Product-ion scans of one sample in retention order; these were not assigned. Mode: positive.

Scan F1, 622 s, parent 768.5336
768.534 280
766.515 709
765.514 999
764.500 298
561.453 58
511.285 94
510.271 93
509.273 50
498.904 73
498.305 73
497.309 269
496.290 76
495.298 201
469.282 47
430.910 57
349.238 62
311.265 69
226.951 59

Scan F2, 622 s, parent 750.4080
750.406 108
748.549 129
748.454 68
747.849 152
747.583 82
746.842 65
713.380 65
712.381 330
711.381 420
710.387 375
709.382 999
695.351 76
693.350 94
325.277 59
247.200 126
241.028 58
161.132 61
118.073 59

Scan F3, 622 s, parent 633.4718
633.468 999
630.478 75
566.473 108
507.340 66
499.912 70
498.919 103
494.586 70
430.915 100
362.928 101
321.662 64
315.050 73
247.200 69
235.208 67
227.132 79
226.954 176
217.189 64
173.078 70
158.963 135

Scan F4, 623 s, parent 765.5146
765.512 999
763.499 816
511.287 72
509.269 78
497.306 116
496.296 66
495.292 326
469.277 38
311.261 42
293.210 38
291.193 45

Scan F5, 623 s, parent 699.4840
699.481 999
697.620 100
697.540 172
697.479 191
589.355 106
566.891 134
498.911 125
482.253 117
473.344 96
469.666 102
430.915 217
423.239 102
420.929 98
392.260 132
364.290 94
362.933 168
226.948 157
133.083 111

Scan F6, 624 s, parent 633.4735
633.470 999
631.443 107
631.271 60
617.422 59
599.411 65
556.941 63
430.918 69
422.220 58
405.115 65
403.294 71
362.928 260
317.049 60
247.905 79
235.086 62
229.948 80
226.950 234
158.963 86
103.921 58

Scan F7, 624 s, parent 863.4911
861.536 125
860.546 235
859.541 231
797.501 134
796.502 785
795.501 999
794.539 96
793.537 112
792.536 127
708.792 95
519.288 178
518.275 148
517.281 152
496.287 98
323.197 90
259.076 112
226.951 139
200.001 90

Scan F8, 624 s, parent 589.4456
589.444 999
573.491 72
526.305 56
517.462 60
499.444 56
456.842 71
409.372 57
339.237 75
322.269 62
275.203 99
253.070 55
243.124 95
233.943 103
217.092 55
213.149 67
164.926 63
158.962 57
156.950 60

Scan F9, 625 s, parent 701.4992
701.496 999
699.476 84
699.395 38
697.470 27
683.501 36
662.505 28
590.375 42
589.372 41
566.896 35
524.457 27
491.293 63
430.913 56
427.281 29
362.924 65
284.243 28
226.952 73
158.962 106
147.077 27

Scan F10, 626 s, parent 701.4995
701.494 999
699.476 66
699.414 34
698.964 27
698.440 34
683.482 42
632.491 23
590.369 37
589.373 41
566.883 32
501.309 23
498.895 37
473.477 26
430.918 42
384.239 22
362.930 56
226.951 60
158.966 53

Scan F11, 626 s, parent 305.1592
305.158 999
303.105 121
291.064 75
236.133 66
220.876 63
216.857 56
168.100 66
158.959 55

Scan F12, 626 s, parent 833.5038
831.498 77
830.477 206
768.528 110
767.527 441
766.513 758
765.513 999
764.496 366
763.489 287
604.464 140
603.466 87
511.287 179
497.305 96
496.291 92
495.288 182
313.180 96
253.285 86
226.951 204
215.064 76

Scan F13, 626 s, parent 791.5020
791.494 999
789.527 130
789.470 115
788.602 85
788.417 80
660.813 97
537.299 137
537.262 109
524.295 102
523.288 105
517.288 130
496.288 130
495.287 112
493.274 102
439.161 92
345.240 92
329.215 79
184.890 77

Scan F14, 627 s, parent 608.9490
608.942 999
607.400 749
605.412 689
600.951 465
600.428 922
570.392 396
558.266 405
557.504 422
472.918 568
472.797 448
441.220 413
354.333 456
321.251 387
243.034 405
214.152 448
158.965 482
131.090 387
115.109 474

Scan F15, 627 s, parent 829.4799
829.472 354
789.502 111
787.500 158
767.518 82
766.522 375
765.509 999
764.496 155
763.499 280
603.461 316
603.192 79
537.307 87
511.291 89
459.797 87
365.229 103
291.192 240
237.214 79
224.202 79
173.012 85

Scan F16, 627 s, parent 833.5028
830.482 81
829.474 61
787.484 122
769.541 63
768.527 101
767.529 424
766.515 424
765.511 999
764.493 110
763.493 98
604.470 69
603.461 93
537.305 63
497.306 121
496.293 58
495.289 86
291.195 111
226.950 77

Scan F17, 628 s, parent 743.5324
741.489 129
726.523 97
725.511 122
581.471 178
564.466 405
563.468 999
328.253 104
327.250 171
325.236 224
314.278 98
313.273 179
312.259 112
311.256 937
253.216 104
235.201 145
226.955 101
217.196 151
141.093 94

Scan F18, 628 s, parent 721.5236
721.522 999
719.474 379
718.819 88
718.587 90
718.518 98
717.800 105
696.462 101
654.466 85
585.348 86
522.608 92
480.545 85
469.290 85
449.337 88
286.273 92
285.005 101
271.914 90
257.097 94
226.949 208

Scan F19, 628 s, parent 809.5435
809.535 999
807.521 409
805.518 133
745.409 105
608.890 143
586.302 108
581.465 98
567.303 143
563.461 292
498.305 122
493.278 182
456.223 93
385.235 101
313.278 152
270.976 98
255.167 98
226.953 124
216.184 115

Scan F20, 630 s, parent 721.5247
721.524 999
719.804 98
719.485 166
718.821 107
717.545 84
661.505 79
660.492 84
651.195 80
644.468 84
537.373 79
525.828 86
387.241 82
379.781 80
353.261 105
310.136 87
242.928 79
235.222 87
129.072 107

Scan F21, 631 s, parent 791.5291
791.524 999
789.514 75
789.454 55
788.533 58
749.498 56
747.497 78
727.473 54
629.470 45
586.734 45
543.290 51
537.298 47
497.298 101
496.291 63
495.293 270
375.249 53
319.221 56
311.245 80
217.194 44

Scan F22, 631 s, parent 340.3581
340.356 999
338.340 255
303.308 65
185.887 84
157.884 74
156.136 79
133.089 87
125.094 70

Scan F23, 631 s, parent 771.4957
769.529 310
768.529 999
767.522 959
766.518 74
591.487 85
590.484 111
511.291 107
498.899 81
498.309 91
497.306 277
430.913 110
362.922 113
314.272 81
251.230 74
239.238 76
226.952 113
183.130 73
169.159 76

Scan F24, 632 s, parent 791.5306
791.526 999
789.527 78
788.554 89
788.476 40
787.540 78
747.500 69
727.461 37
537.306 38
496.300 85
495.292 176
493.275 50
491.267 50
441.300 40
320.219 54
319.218 43
311.253 57
307.222 40
226.952 54

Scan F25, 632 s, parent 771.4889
771.484 479
769.540 281
768.525 999
767.519 986
634.866 121
590.483 125
589.475 203
512.291 146
511.283 129
498.892 95
498.308 117
497.303 131
495.298 150
430.911 90
362.926 158
311.257 140
226.949 203
103.054 83

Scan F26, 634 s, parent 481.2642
481.259 999
479.542 141
479.451 109
479.394 185
478.445 122
473.352 147
464.534 125
455.417 111
443.300 198
442.299 312
441.297 665
439.445 117
347.196 138
333.654 155
324.810 117
179.176 106
135.005 158
109.100 136

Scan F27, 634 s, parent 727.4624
727.461 999
725.519 155
724.530 119
662.403 99
661.500 129
659.258 109
658.482 105
593.807 95
587.995 107
572.486 101
565.295 103
563.459 121
309.237 99
300.890 240
252.876 133
164.923 214
142.941 99
130.047 91

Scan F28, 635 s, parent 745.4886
745.483 790
743.528 176
709.375 151
679.466 130
582.484 97
581.479 155
564.471 587
563.469 999
495.295 145
491.265 158
326.238 280
325.238 318
314.274 480
313.274 681
311.255 303
223.202 368
183.135 116
141.127 215

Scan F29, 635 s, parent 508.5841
508.580 999
506.581 59
506.482 101
505.918 69
441.349 57
441.299 126
437.232 58
428.186 58
371.161 64
361.805 57
315.169 72
252.206 58
210.189 60
182.089 59
178.854 58
161.134 62
142.936 178
133.101 67

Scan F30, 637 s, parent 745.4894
745.486 780
709.380 197
582.479 150
565.470 221
564.468 325
563.461 540
495.289 187
491.258 136
469.275 156
327.250 199
325.243 160
314.275 148
313.272 869
312.261 288
311.256 999
226.950 250
223.205 422
220.205 165

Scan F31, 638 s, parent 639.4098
639.405 999
637.483 115
636.478 135
635.474 215
622.610 92
607.654 108
570.320 128
569.320 166
442.299 94
441.253 90
436.779 103
283.254 99
226.949 92
203.162 112
197.193 119
177.136 150
164.923 99
146.116 103

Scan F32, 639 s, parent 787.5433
787.543 999
785.524 104
785.480 106
649.264 102
608.530 149
535.281 151
525.322 147
517.806 96
513.959 104
511.294 113
497.304 160
446.836 96
371.159 98
369.363 98
312.290 98
282.176 98
281.238 94
148.088 102

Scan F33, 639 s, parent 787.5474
787.544 999
785.567 116
785.493 112
785.098 77
784.503 84
781.327 74
590.486 97
586.809 67
514.812 69
497.306 87
430.921 71
403.278 86
371.232 74
339.284 101
320.859 65
315.287 71
119.853 71
109.100 77

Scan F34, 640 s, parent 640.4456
640.443 999
638.910 129
638.600 78
638.398 76
637.613 83
610.887 96
569.368 76
560.569 80
470.775 80
417.278 80
297.106 80
253.793 76
243.941 78
239.221 100
224.873 74
224.205 72
173.156 82
156.983 71

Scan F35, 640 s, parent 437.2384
437.235 999
435.215 73
434.383 88
434.270 66
422.437 68
418.283 78
417.400 58
413.737 61
406.217 65
396.758 75
396.263 60
381.238 103
254.869 60
220.055 65
185.131 68
184.891 128
162.015 61
111.114 60

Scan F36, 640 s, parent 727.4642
727.461 999
725.396 99
723.995 94
685.445 105
671.579 83
658.375 87
592.808 115
387.238 103
320.868 89
318.877 83
306.887 87
305.156 90
289.180 85
272.233 99
158.962 90
130.993 90
122.016 89
111.081 85

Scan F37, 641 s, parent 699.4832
699.481 999
697.603 54
697.463 49
681.470 116
679.461 40
678.439 41
566.913 61
561.332 116
498.915 38
441.291 40
430.971 49
430.912 85
362.934 73
349.198 49
320.851 53
267.020 40
226.979 38
226.950 69

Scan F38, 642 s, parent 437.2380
437.235 999
435.340 140
435.262 79
435.210 81
434.285 148
406.309 100
392.216 96
371.193 148
371.167 79
351.108 84
320.870 92
304.985 73
303.201 109
263.158 82
252.871 138
223.097 90
184.891 190
169.201 77

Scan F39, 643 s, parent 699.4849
699.481 999
697.458 39
696.468 20
695.975 13
695.918 13
695.464 17
682.481 15
566.890 25
561.328 47
498.917 15
456.823 13
430.915 107
362.925 47
349.200 47
243.251 12
226.951 32
158.966 23
130.160 13

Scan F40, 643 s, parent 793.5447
793.535 760
791.525 999
790.516 201
752.495 135
751.524 116
642.355 163
639.379 186
611.374 107
592.830 135
536.290 105
495.303 199
319.225 105
265.960 146
252.872 115
227.954 133
226.949 253
170.087 101
129.987 101

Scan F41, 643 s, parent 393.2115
393.210 999
391.238 66
391.205 74
391.156 68
326.092 66
325.161 60
298.916 57
289.115 62
266.276 60
256.966 69
226.951 122
158.961 80
151.092 75

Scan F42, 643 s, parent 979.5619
933.552 66
914.584 67
913.576 172
912.576 636
911.568 999
811.201 54
772.501 53
657.338 186
629.246 51
623.463 48
559.550 51
522.589 50
442.305 74
441.301 76
431.901 50
313.172 51
291.197 51
226.949 104

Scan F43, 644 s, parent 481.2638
481.261 999
479.441 71
479.326 69
479.271 67
478.439 73
467.420 82
443.305 62
442.302 240
441.298 652
339.176 73
329.139 73
326.293 100
254.277 64
254.147 76
219.904 93
177.109 98
173.143 80
121.087 73

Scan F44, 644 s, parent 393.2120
393.209 999
368.823 57
231.047 72
226.951 168
223.198 61
158.961 46
149.023 93
139.011 58

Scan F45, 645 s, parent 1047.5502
1045.669 47
1043.651 40
1016.549 40
914.237 43
913.574 150
912.568 456
911.571 999
658.351 55
657.331 77
653.499 41
545.338 44
362.935 45
311.263 48
159.117 43

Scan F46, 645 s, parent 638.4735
638.465 427
636.474 365
636.423 407
635.524 538
635.470 558
635.429 999
632.770 400
629.957 510
615.063 379
608.383 407
539.341 372
474.512 393
417.309 386
369.140 344
228.029 441
226.950 510
178.175 455
173.152 593

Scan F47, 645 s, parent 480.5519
480.548 999
470.441 112
463.418 117
448.262 117
443.299 110
442.304 282
441.299 845
441.118 114
395.121 100
378.049 96
289.128 86
254.274 103
232.135 105
221.113 114
206.042 254
171.137 89
139.107 98
111.115 107

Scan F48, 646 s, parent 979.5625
913.570 211
912.571 626
911.567 999
749.528 41
657.348 46
441.293 61
421.126 42

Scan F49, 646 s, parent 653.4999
653.495 999
651.470 163
650.916 93
650.444 140
628.746 84
623.403 70
619.409 81
590.447 93
587.298 84
582.788 81
447.899 72
402.829 81
386.239 100
291.176 93
259.130 70
237.217 72
235.137 75
191.180 74

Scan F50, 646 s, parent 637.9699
637.964 999
636.463 662
636.423 642
635.410 500
634.469 746
629.955 837
629.452 422
570.315 344
498.899 389
430.910 480
309.282 357
269.151 337
243.170 486
231.198 636
226.952 460
214.155 389
173.150 817
115.111 532

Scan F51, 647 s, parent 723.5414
723.536 999
721.536 31
720.525 24
664.930 33
641.453 30
640.944 24
640.459 27
639.699 24
588.405 25
581.466 29
537.474 32
508.549 24
439.290 30
349.182 25
311.258 83
225.094 26
155.111 25
149.092 23

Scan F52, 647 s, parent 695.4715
695.471 999
693.481 52
693.471 53
692.512 144
691.517 94
652.609 60
624.533 74
613.456 51
576.383 61
495.294 102
442.252 85
441.248 252
362.930 61
301.195 75
277.190 63
262.253 105
258.222 62
183.138 56

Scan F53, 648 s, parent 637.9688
637.962 999
636.465 203
635.419 134
635.361 161
634.413 288
629.439 168
571.449 125
430.923 166
404.938 141
330.755 143
301.212 122
283.258 198
272.696 157
231.197 129
226.951 182
216.143 134
214.158 145
173.152 383

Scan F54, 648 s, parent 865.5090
865.520 46
862.681 45
821.498 45
820.505 50
819.495 204
799.520 262
798.522 571
797.516 999
797.126 45
795.531 40
673.452 42
592.824 65
559.285 43
532.909 42
520.298 83
519.294 265
441.228 45
361.241 42

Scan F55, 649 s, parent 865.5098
862.605 45
862.557 53
820.507 54
819.497 51
800.469 45
799.522 167
798.523 491
797.517 999
566.887 67
562.318 45
534.229 49
525.271 44
520.341 45
520.294 98
519.296 225
362.921 70
320.866 66
158.967 53

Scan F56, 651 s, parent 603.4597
603.456 999
601.466 182
601.400 191
601.340 239
589.515 107
588.521 98
569.347 96
563.375 105
435.216 88
400.807 109
312.173 94
311.298 90
265.967 117
261.237 103
226.952 111
224.100 92
180.062 90
164.913 92

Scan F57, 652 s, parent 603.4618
603.457 999
601.435 118
601.346 97
569.357 87
563.384 101
516.805 95
437.241 93
427.141 101
369.148 82
362.922 103
294.938 91
265.958 99
265.030 95
262.258 108
253.083 85
250.125 93
214.155 95
212.112 97

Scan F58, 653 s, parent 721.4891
721.486 999
719.985 28
719.808 35
719.487 47
718.811 80
718.572 19
497.295 17
496.299 24
495.293 94
467.260 57
311.254 32
309.916 16
255.240 17
242.287 16
226.950 30
209.183 21
151.028 16
135.115 16

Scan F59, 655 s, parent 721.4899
721.487 999
719.502 20
718.813 16
718.496 10
583.741 7
521.307 7
496.302 17
495.292 88
481.270 7
468.265 14
467.262 42
312.257 12
311.256 18
242.928 7
237.227 9
203.053 8
185.045 10
149.130 9

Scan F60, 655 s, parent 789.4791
787.011 47
786.511 56
785.531 42
723.489 105
722.489 204
721.567 49
721.487 999
504.411 41
496.286 51
495.287 157
467.259 49

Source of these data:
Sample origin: Cyanobacteria
Mass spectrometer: maXis
Preparation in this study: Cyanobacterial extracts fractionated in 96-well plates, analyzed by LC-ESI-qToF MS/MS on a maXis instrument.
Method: LC-ESI-qToF MS/MS, maXis
Data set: Cyanobacteria
